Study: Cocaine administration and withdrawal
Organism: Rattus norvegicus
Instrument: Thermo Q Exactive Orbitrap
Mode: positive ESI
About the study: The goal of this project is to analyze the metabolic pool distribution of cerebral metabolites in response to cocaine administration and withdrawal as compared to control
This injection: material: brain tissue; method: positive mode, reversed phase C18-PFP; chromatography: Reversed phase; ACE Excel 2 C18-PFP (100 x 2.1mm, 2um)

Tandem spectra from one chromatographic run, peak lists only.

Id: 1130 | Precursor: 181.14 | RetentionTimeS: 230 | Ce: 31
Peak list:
132.32(4.1)
133.16(62.0)
134.14(100.0)
135.10(23.6)
149.05(12.4)
162.00(3.9)
163.11(3.9)

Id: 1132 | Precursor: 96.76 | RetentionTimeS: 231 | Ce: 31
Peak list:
55.10(34.2)
65.03(6.7)
68.22(16.3)
69.23(100.0)
79.22(80.3)
97.12(9.3)

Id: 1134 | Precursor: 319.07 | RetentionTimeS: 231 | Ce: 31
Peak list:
141.17(13.0)
167.20(13.0)
188.18(5.5)
221.17(6.3)
258.86(5.6)
263.30(7.3)
272.09(53.3)
273.28(10.7)
274.28(9.1)
275.25(6.2)
276.20(6.4)
286.15(11.3)
288.17(7.6)
290.20(10.7)
299.47(17.8)
300.22(100.0)
301.30(39.0)
302.24(15.0)

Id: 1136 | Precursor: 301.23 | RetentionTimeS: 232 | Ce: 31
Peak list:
133.08(51.7)
134.15(100.0)
270.28(3.3)
271.19(8.3)

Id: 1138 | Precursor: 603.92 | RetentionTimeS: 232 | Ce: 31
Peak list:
271.27(2.8)
272.21(4.1)
300.58(14.9)
301.37(45.0)
302.07(100.0)
303.11(55.0)
304.06(5.6)
435.18(2.1)
454.13(2.1)
455.09(2.3)

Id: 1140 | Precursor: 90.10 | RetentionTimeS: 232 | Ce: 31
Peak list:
57.10(3.0)
60.79(10.0)
61.97(77.4)
72.14(100.0)
72.89(4.3)
90.06(2.9)

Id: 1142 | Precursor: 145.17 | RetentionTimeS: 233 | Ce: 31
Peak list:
85.13(100.0)
86.11(6.0)
99.07(3.3)
103.11(5.3)
127.06(47.9)

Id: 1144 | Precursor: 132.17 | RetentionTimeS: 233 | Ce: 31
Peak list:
86.12(100.0)

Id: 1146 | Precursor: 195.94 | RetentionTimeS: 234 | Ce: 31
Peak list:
137.19(2.2)
149.23(15.0)
150.11(100.0)
154.19(4.4)
163.12(69.4)
163.97(93.8)
177.09(7.0)
178.06(7.3)
179.16(2.2)

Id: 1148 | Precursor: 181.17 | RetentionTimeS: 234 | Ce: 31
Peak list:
132.10(2.7)
133.16(58.5)
134.15(100.0)
135.13(26.4)
136.12(2.2)
148.98(7.8)
161.01(2.6)
162.05(3.8)

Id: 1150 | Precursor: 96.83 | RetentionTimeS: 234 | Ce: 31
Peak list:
55.14(26.8)
68.25(9.8)
69.19(100.0)
78.15(7.2)
79.19(38.8)
82.16(2.3)

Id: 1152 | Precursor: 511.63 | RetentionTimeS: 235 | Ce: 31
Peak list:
177.07(6.2)
207.45(4.7)
221.09(11.7)
229.53(16.9)
243.06(4.2)
251.64(20.2)
264.99(4.3)
273.70(27.1)
295.47(13.9)
317.67(11.2)
383.54(4.1)
427.42(4.7)
450.12(4.6)
458.81(18.1)
480.87(14.8)
494.15(100.0)
494.76(38.8)
502.66(29.9)
